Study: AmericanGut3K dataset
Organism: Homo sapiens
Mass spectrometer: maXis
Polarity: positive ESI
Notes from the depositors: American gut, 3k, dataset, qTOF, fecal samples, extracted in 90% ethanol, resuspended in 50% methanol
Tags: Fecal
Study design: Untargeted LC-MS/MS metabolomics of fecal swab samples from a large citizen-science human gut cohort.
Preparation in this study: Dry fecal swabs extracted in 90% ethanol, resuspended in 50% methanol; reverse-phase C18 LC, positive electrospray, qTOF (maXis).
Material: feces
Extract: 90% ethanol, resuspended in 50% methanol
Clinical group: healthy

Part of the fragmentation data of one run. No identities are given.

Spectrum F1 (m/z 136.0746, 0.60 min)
91.0535 133
107.0493 80
118.0724 85
119.0460 115
119.0625 90
136.0748 999

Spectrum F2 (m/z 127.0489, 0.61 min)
84.9592 414
85.0426 110
86.0948 64
114.1542 37
127.0494 999

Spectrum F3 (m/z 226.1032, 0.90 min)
84.0815 999
110.0627 604
113.9645 511
149.0983 558
158.9701 558
161.9689 558
164.0773 534
184.9610 581
207.0795 860
207.9744 790

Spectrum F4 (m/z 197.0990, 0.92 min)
83.0503 259
95.0817 111
96.0438 999
101.0586 290
133.0714 115
139.0768 123
141.0903 96
143.9181 111
178.0927 147
185.0631 219

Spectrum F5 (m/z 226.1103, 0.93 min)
108.0434 719
109.0448 526
126.0549 999
136.0620 631
137.0683 754
152.9897 666
173.9625 526
176.0535 736
189.1341 561
197.1275 544

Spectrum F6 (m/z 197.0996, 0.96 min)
83.0461 120
84.9601 101
96.0436 764
101.0592 658
105.0191 144
111.0507 135
138.0661 135
174.9762 115
177.9905 115
197.1023 999

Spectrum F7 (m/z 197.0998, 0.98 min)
83.0468 151
96.0424 999
97.0473 342
101.0596 388
110.0631 263
113.9478 210
124.0270 177
125.0431 151
149.0499 138
197.1008 986

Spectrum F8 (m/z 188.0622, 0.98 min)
84.9578 227
128.9319 218
140.9522 210
161.0099 210
163.9370 269
163.9635 260
173.1311 201
178.9801 227
181.9550 369
188.0618 999

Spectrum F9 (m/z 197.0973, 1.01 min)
83.0471 645
96.0430 780
97.0481 260
101.0586 999
115.0520 187
124.9903 229
136.0761 198
156.0641 281
165.9170 239
197.1009 583

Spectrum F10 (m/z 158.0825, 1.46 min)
90.9729 53
93.0682 64
97.9699 66
116.9238 77
125.0107 98
128.9506 117
130.0899 72
140.0563 72
153.9561 72
158.0804 999

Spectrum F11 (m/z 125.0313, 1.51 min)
84.9587 999
87.0249 55
102.9724 64
120.9810 46

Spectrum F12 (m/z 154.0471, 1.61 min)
88.9526 53
117.9351 87
135.9454 57
136.0155 80
154.0494 999

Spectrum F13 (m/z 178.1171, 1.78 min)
84.9585 434
91.0588 434
119.0018 347
119.0505 405
129.0584 449
130.9657 637
131.0065 999
132.0019 405
146.9626 391
159.9209 362

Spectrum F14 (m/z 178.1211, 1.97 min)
91.0613 120
114.9466 79
119.0474 300
128.9499 79
129.9472 63
130.9786 79
140.9574 76
158.9618 57
174.9621 54
178.1215 999

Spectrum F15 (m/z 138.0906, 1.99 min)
83.9747 58
138.0903 999

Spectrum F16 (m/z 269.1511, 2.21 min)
136.0641 77
161.0961 93
164.0683 85
168.0639 151
176.0709 128
176.1060 90
210.0610 82
219.0695 112
250.1086 141
269.1499 999

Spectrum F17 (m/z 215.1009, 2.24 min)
98.0593 595
110.0641 595
116.0706 999
152.0875 576
162.0909 576
171.0692 615
172.0858 557
179.0822 576
182.0453 557
197.0925 711

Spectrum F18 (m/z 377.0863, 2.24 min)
131.0015 95
143.0349 152
152.0632 117
166.0542 101
179.0651 101
198.1109 101
210.1164 101
283.1159 142
305.1628 111
377.0888 999

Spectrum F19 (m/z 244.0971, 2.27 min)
108.0458 244
123.0434 223
138.0427 95
140.1401 74
183.0705 74
198.0816 68
199.0598 140
199.1232 71
207.1694 92
244.0985 999

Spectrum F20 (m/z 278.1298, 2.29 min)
116.0697 81
127.0444 40
136.0731 71
215.1161 37
259.1147 999
260.0871 38
260.1191 192
261.1268 53
262.1134 38
278.1306 455

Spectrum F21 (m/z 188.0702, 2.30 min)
86.0977 437
99.0802 202
105.9372 144
118.0630 260
119.0722 161
128.1059 524
142.0343 149
145.1329 747
146.0606 677
188.0672 999

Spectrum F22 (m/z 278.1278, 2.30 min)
136.0783 114
158.0910 43
183.9097 50
230.8948 58
231.1073 68
259.1128 999
260.1163 88
261.1220 55
262.0471 45
278.1308 302

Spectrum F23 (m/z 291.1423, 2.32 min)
93.0720 53
98.0359 62
112.1103 58
172.0690 53
183.1092 58
240.1118 53
271.0736 58
275.1067 79
289.0858 290
291.1423 999

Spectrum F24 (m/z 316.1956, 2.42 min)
87.0439 999
131.0698 157
175.0967 682
176.1008 80
219.1208 81
245.1371 61
263.1472 743
264.1494 161
281.1577 66
298.1800 52

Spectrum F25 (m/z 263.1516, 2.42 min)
87.0432 999
87.1011 72
116.1141 65
145.0658 53
157.0775 56
158.0846 70
175.0960 105
188.0693 54
256.1581 72
261.1266 133

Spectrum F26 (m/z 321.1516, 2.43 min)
303.1410 357
304.1490 35
319.1324 21
321.1508 999

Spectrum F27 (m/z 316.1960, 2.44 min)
87.0438 999
131.0719 212
175.0950 517
201.1152 94
263.1458 887
264.1505 175
281.1513 149
298.1963 110
314.2006 117
316.1953 106

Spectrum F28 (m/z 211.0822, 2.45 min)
96.0410 45
97.0620 45
102.9704 57
105.0727 51
111.0685 54
147.0981 45
154.0598 93
155.9740 39
168.0673 51
211.0834 999

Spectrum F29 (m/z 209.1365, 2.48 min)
87.0432 500
96.0464 728
103.0761 999
120.0793 562
133.0825 541
134.9754 541
148.0741 520
165.0421 686
191.0870 583
196.0535 603

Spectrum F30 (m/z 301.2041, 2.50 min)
89.0594 325
133.0853 277
177.1115 136
283.1741 999
284.1775 140

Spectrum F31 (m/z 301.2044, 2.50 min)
89.0593 231
133.0854 237
177.1111 125
283.1744 999
284.1776 132

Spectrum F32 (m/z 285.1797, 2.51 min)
87.0447 47
89.0594 999
90.0630 159
133.0851 740
134.0889 215
177.1110 253
178.1155 88
239.1472 62
283.1739 304
285.1774 54

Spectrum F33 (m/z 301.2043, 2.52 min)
89.0592 291
133.0855 266
177.1112 133
195.1219 32
283.1747 999
284.1778 101

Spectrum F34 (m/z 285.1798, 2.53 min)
89.0594 999
90.0629 178
107.0708 40
133.0852 764
134.0887 277
177.1106 334
178.1152 129
239.1475 71
283.1358 42
283.1724 400

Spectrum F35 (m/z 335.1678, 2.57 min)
212.0510 33
225.1201 30
251.0825 30
259.1076 30
275.1071 91
291.1433 33
303.1386 429
319.1595 32
333.1150 598
335.1680 999

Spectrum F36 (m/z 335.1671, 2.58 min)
116.0681 19
162.0257 21
187.0685 18
276.1315 35
303.1412 250
304.1427 25
323.1768 24
333.0726 20
333.1136 205
335.1663 999

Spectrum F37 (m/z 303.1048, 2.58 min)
152.0448 59
164.0719 82
235.0481 71
240.9004 58
271.1312 66
275.1183 185
279.1045 68
301.1208 101
301.1627 70
303.1058 999

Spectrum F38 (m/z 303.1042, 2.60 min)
90.9892 86
120.0860 82
144.0779 102
161.0682 68
191.0758 60
221.9948 64
231.0877 112
275.1206 88
300.8187 66
303.1043 999

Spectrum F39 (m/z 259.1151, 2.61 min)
123.0406 61
195.0900 59
214.0611 78
214.0874 67
217.1160 59
241.1877 76
244.8226 78
255.9443 67
257.1927 59
259.1163 999

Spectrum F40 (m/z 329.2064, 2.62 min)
89.0594 867
90.0628 58
133.0853 978
134.0889 94
177.1112 444
178.1149 59
221.1376 82
239.1488 74
283.1749 85
327.2007 999

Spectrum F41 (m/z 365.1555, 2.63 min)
305.1572 108
363.1622 999
365.1570 766

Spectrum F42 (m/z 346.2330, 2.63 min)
89.0593 515
133.0853 452
134.0886 40
177.1113 203
183.0776 62
221.1373 47
327.2003 999
328.2035 334
329.2067 61
344.2273 61

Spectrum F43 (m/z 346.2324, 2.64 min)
89.0594 440
133.0853 420
134.0883 38
177.1115 193
183.0784 38
221.1376 41
239.1485 39
327.2004 999
328.2046 327
344.2270 64

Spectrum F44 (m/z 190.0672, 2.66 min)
117.0385 57
126.0451 29
139.0527 138
145.0170 42
148.0569 88
152.0600 46
155.0501 46
161.0635 665
168.0523 124
190.0678 999

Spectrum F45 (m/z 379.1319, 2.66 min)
251.0791 31
277.0965 31
319.1348 210
377.0905 31
377.1418 999
379.1342 478

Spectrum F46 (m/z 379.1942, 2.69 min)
319.1355 86
377.1414 999
377.1967 37
379.1957 280

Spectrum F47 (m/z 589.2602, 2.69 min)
113.0606 52
266.9734 60
313.1247 58
393.2094 135
395.1563 68
437.1651 93
474.3176 55
481.2583 55
492.2784 57
589.2585 999

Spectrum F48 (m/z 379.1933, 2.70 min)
153.1011 32
181.0543 54
201.0005 28
235.0988 30
313.1648 34
319.1344 105
347.1644 65
369.9672 28
377.1409 657
379.1940 999

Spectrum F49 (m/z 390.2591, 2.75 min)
89.0594 330
133.0853 339
177.1115 184
205.0906 81
221.1385 50
327.2003 42
371.2271 999
372.2310 207
373.2325 45
388.2542 160

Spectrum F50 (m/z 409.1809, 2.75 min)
349.1823 81
407.1886 999
409.1834 572

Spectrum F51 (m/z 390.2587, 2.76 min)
89.0594 331
133.0853 380
177.1115 183
221.1377 46
283.1735 33
371.2271 999
372.2303 201
373.2309 57
388.2538 152

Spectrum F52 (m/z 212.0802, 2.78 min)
124.0640 47
126.0463 78
139.0502 139
146.0397 63
151.0278 55
152.0618 70
161.0630 298
174.0699 97
183.0775 324
212.0802 999

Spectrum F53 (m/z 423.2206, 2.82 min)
214.0994 52
215.0982 50
305.1544 56
363.1550 127
365.1642 66
392.1966 73
404.1868 63
415.1089 61
421.1691 573
423.2199 999

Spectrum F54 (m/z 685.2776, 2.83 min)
89.0594 178
133.0855 250
156.0099 96
177.1114 103
221.1375 35
271.0312 104
415.2531 999
416.2573 192
417.2584 32

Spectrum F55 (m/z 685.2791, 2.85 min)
89.0595 109
133.0851 140
156.0111 56
177.1114 78
271.0310 67
415.2534 999
416.2574 211
417.2595 37

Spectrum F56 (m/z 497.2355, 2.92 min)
495.2411 999
497.2362 623

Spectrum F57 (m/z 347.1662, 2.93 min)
110.0730 37
118.0648 31
149.0976 33
161.0696 46
162.0974 41
179.0496 34
249.1249 35
287.1040 38
345.1539 179
347.1663 999

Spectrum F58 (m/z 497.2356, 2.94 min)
495.2407 999
497.2371 907

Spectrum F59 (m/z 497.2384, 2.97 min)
437.2347 105
495.2409 999
497.2397 81

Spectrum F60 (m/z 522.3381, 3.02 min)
89.0594 339
133.0853 380
177.1114 210
221.1376 78
271.1300 61
503.3061 999
504.3097 244
505.3114 56
520.3329 954
522.3390 55

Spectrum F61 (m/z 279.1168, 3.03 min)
89.0588 217
120.0782 212
138.0319 300
147.0384 427
182.0547 300
204.0714 374
205.0113 389
222.0205 198
249.0390 322
279.1179 999

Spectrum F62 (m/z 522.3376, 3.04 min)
89.0594 428
133.0853 443
177.1112 228
221.1376 67
265.1638 47
503.3063 999
504.3097 215
505.3104 49
520.3327 894
522.3399 48

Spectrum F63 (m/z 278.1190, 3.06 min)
145.0189 138
147.0357 148
160.0495 201
181.0636 140
183.0775 160
205.0908 264
227.0952 140
247.0999 162
249.1120 157
278.1223 999

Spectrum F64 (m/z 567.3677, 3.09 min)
87.0439 45
89.0594 473
133.0855 491
177.1112 238
221.1378 80
547.3319 791
548.3356 305
549.3378 67
564.3586 999
565.3621 486

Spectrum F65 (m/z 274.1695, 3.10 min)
80.0553 259
89.0596 999
90.0625 65
102.0669 123
124.0819 257
133.0854 930
155.1002 81
177.1117 249
221.1430 72
265.1607 78

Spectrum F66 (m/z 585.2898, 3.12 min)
525.2866 91
583.2941 999
585.2906 195

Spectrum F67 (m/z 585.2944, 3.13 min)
525.2870 117
526.2915 34
583.2937 999
585.2960 112

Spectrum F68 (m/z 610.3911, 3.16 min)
89.0594 222
133.0853 245
177.1114 119
221.1383 36
591.3588 475
592.3618 139
593.3644 33
608.3855 999
610.3912 66

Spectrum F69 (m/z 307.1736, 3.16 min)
89.0590 999
131.0679 107
133.0844 450
134.0898 106
138.0905 108
144.0764 593
164.0703 168
166.0889 537
177.1107 343
305.1568 185

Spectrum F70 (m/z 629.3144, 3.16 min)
315.1553 24
315.6613 21
583.3003 18
627.3191 496
629.3149 999

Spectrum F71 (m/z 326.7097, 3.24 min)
89.0595 999
102.0665 119
133.0854 906
144.0774 194
155.0984 245
164.0694 189
166.0893 164
177.1113 509
182.0809 274
221.1383 144

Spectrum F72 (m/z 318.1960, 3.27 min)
80.0539 110
89.0595 999
102.0674 138
111.0722 66
124.0806 227
133.0852 811
134.0884 74
146.0931 124
155.1013 126
177.1115 428

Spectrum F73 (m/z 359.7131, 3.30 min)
89.0594 999
133.0856 744
144.0760 485
166.0904 697
177.1109 319
188.1030 491
210.1160 216
232.1263 160
337.1693 150
351.2007 417

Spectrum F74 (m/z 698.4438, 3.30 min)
89.0594 244
133.0852 249
177.1113 106
679.4122 283
680.4152 89
696.4378 999
698.4441 96

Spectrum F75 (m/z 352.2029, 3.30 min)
89.0594 999
90.0630 102
133.0856 609
144.0773 523
166.0895 601
177.1125 356
188.1033 344
210.1152 136
221.1355 81
232.1286 83

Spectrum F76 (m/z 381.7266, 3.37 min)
89.0591 999
133.0854 788
144.0770 349
166.0892 542
177.1116 407
188.1030 508
210.1170 345
232.1302 266
373.2114 461
373.7163 156

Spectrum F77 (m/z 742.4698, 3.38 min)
87.0435 35
89.0593 263
133.0852 279
177.1117 126
723.4375 195
724.4414 99
740.4622 999
742.4697 76

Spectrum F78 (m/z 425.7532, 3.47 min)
89.0595 999
133.0853 732
144.0764 282
166.0905 311
177.1119 427
188.1025 465
210.1156 247
232.1299 320
417.2406 659
417.7438 192

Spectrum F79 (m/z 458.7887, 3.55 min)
89.0594 987
133.0855 999
144.0764 171
155.0991 165
166.0893 175
177.1111 664
188.1028 187
199.1252 167
221.1374 351
457.2348 257

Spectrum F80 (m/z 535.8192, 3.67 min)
89.0590 988
133.0846 960
177.1113 605
188.1047 342
232.1303 277
524.8260 465
525.3293 263
527.3054 999
527.8076 615
535.8152 803

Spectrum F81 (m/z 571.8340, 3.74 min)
89.0593 880
133.0854 999
166.0897 243
177.1118 680
188.1052 214
210.1172 192
221.1395 249
232.1259 145
243.1508 148
254.1417 149

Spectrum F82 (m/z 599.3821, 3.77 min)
89.0591 777
133.0851 999
177.1124 847
221.1378 280
232.1295 268
590.8662 820
591.3704 395
593.3476 602
593.8470 406
599.3862 551

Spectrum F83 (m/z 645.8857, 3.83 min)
89.0595 531
133.0855 794
144.0763 300
177.1112 525
634.8956 336
635.3950 276
637.3709 467
643.4084 351
643.9078 354
645.8842 999

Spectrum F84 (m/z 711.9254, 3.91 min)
89.0587 296
133.0844 462
177.1113 203
221.1384 156
700.9310 163
701.4417 118
703.9159 119
709.4449 621
709.9510 379
711.9225 999

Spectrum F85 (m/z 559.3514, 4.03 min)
89.0595 123
133.0853 151
215.1277 999
216.1283 125
259.1546 153
523.3103 211
541.3215 239
542.3256 95
557.3084 95
559.3505 191

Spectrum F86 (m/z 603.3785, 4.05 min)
89.0594 92
133.0851 71
215.1268 999
216.1313 111
259.1535 161
303.1787 162
567.3368 178
568.3407 71
585.3465 200
603.3781 258

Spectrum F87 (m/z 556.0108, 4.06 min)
89.0592 760
124.0814 234
133.0854 999
155.0995 210
166.0907 308
177.1106 595
188.0995 340
199.1275 238
215.1257 829
221.1372 279

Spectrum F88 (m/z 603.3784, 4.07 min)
89.0593 73
133.0849 74
215.1273 999
216.1304 108
259.1530 120
303.1789 127
567.3392 160
568.3381 69
585.3491 171
603.3767 143

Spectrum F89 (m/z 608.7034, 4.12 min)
89.0591 672
102.0674 332
124.0796 250
133.0842 999
146.0979 177
155.0974 200
177.1115 433
180.0994 265
199.1253 285
221.1380 357

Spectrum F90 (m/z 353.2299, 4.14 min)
107.0866 52
161.0723 56
180.0717 63
203.1574 50
271.1295 50
293.1315 101
294.1345 56
334.1939 64
351.1402 126
353.2310 999

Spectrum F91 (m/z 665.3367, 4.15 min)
89.0592 86
103.0387 83
155.0974 75
177.1137 87
232.1228 80
585.2286 84
616.2683 74
662.8721 75
663.3515 167
665.3401 999

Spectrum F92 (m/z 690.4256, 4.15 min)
133.0858 103
177.1103 84
215.1278 999
216.1323 148
259.1557 128
303.1796 76
655.3878 72
673.4022 94
674.4169 58
690.4299 630

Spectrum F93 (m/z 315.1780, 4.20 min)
227.0256 66
229.1302 189
231.0979 73
257.1357 95
263.1621 56
271.1408 73
289.1513 119
299.1814 75
313.1390 126
315.1783 999

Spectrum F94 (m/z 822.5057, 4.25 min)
133.0850 225
197.1147 65
215.1273 881
216.1297 137
241.1418 66
259.1531 209
303.1799 91
730.2963 88
820.3609 68
822.5085 999

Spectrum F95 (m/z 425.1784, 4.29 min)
117.0897 93
133.0807 78
301.1933 161
305.1319 100
365.1586 232
366.1655 144
405.1671 80
423.1558 76
423.2816 76
425.1747 999

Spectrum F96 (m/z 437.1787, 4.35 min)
117.0631 50
133.1049 97
147.1167 79
180.1102 89
188.1049 63
299.1485 123
377.1519 76
400.2167 55
435.2343 55
437.1808 999

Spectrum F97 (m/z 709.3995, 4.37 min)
192.1044 46
194.0840 46
230.1444 53
278.0924 51
433.1740 59
613.2941 83
620.3320 63
706.4483 69
707.3824 73
709.3951 999

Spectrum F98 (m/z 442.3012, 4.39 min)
133.0837 75
133.1003 35
143.1053 999
144.1120 69
155.1027 32
177.1119 85
425.2801 164
439.1926 30
440.5242 38
442.2975 133

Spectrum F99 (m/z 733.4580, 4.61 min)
89.0615 412
131.0747 130
133.0844 118
143.1056 999
177.1063 180
220.0953 120
221.1393 140
281.1291 100
680.4822 102
733.4564 328

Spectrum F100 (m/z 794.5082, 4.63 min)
89.0593 194
133.0835 340
143.1057 999
429.1114 85
777.4926 109
791.2689 157
791.3074 136
792.4860 114
792.9746 101
794.5074 539

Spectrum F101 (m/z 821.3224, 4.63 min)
87.0424 83
133.0874 135
194.0536 74
435.2967 72
459.2756 81
706.4545 78
800.3398 81
803.1241 71
819.4237 112
821.3149 999

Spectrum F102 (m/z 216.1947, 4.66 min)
95.0861 177
146.9931 52
161.1234 60
174.1860 480
177.1309 60
179.1246 62
183.1738 59
197.1534 119
198.1983 74
216.1967 999

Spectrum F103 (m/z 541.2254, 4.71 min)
93.0707 87
133.0855 173
163.0732 95
361.1651 123
421.1819 201
481.2113 151
539.2090 172
539.2803 101
539.3478 97
541.2290 999

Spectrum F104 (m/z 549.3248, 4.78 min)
89.0592 128
107.0836 151
133.0831 149
147.1195 113
177.1152 164
183.1402 133
221.1384 128
547.1728 118
547.3411 858
549.3275 999

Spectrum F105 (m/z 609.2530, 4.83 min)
129.0699 226
143.0894 232
227.1431 192
471.2342 215
490.2138 209
549.2307 311
606.3518 305
607.3494 203
607.4095 267
609.2559 999

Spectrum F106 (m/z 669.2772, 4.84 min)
119.0859 761
131.0831 591
133.0851 931
177.1102 999
221.1389 523
486.6854 591
549.2175 557
550.2351 647
609.2536 795
667.3654 534

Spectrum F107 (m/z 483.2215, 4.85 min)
171.1373 100
191.0898 51
361.1636 77
364.1753 51
423.2035 55
450.3066 56
480.2647 64
481.2119 343
481.2693 131
483.2187 999

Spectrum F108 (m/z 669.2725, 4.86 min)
133.0850 243
169.1014 243
177.1126 158
549.2263 142
550.2281 153
609.2261 132
609.2560 185
610.3652 163
666.3600 140
669.2694 999

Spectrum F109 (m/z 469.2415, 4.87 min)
107.0873 143
109.0994 92
117.0919 106
133.0889 116
349.1940 98
383.1183 100
409.1833 100
467.2682 98
467.3119 90
469.2408 999

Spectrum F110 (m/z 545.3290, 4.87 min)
117.0923 124
175.1362 118
255.1502 177
362.1689 110
422.2425 579
423.2490 102
509.9644 124
542.2484 152
542.3935 110
545.3311 999

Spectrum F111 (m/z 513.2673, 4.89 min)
144.0749 80
145.1329 44
212.1329 37
231.1370 53
241.1801 72
441.3023 41
510.2692 52
511.2549 59
511.2997 80
513.2662 999

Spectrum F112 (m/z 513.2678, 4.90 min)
85.0983 72
257.1738 55
298.1794 70
315.2014 54
392.1266 60
405.2456 52
457.2706 63
477.7365 51
504.3257 55
513.2685 999

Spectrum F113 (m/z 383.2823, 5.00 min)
171.1374 999
172.1406 127
365.2541 107

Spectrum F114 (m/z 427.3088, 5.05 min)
171.1373 999
172.1410 119
409.2793 137
410.2840 39

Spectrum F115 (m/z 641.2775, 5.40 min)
143.0830 58
199.1477 132
257.1885 52
259.1694 61
519.2560 78
521.2305 64
579.2775 112
581.2544 143
639.2980 710
641.2800 999

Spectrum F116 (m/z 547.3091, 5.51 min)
133.1003 42
171.1375 53
177.1107 34
187.1480 53
269.2100 42
351.2209 46
391.2722 39
487.2497 33
545.3304 68
547.3082 999

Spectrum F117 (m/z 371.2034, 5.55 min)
162.1326 20
177.1208 19
245.2356 15
282.1676 20
319.2474 14
328.2090 15
343.6634 15
346.2217 24
355.2755 18
371.2029 999

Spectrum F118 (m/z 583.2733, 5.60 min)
145.1032 138
171.1362 167
401.2314 149
403.2079 74
461.2511 102
463.2307 112
521.2723 159
523.2507 234
581.2938 999
583.2750 741
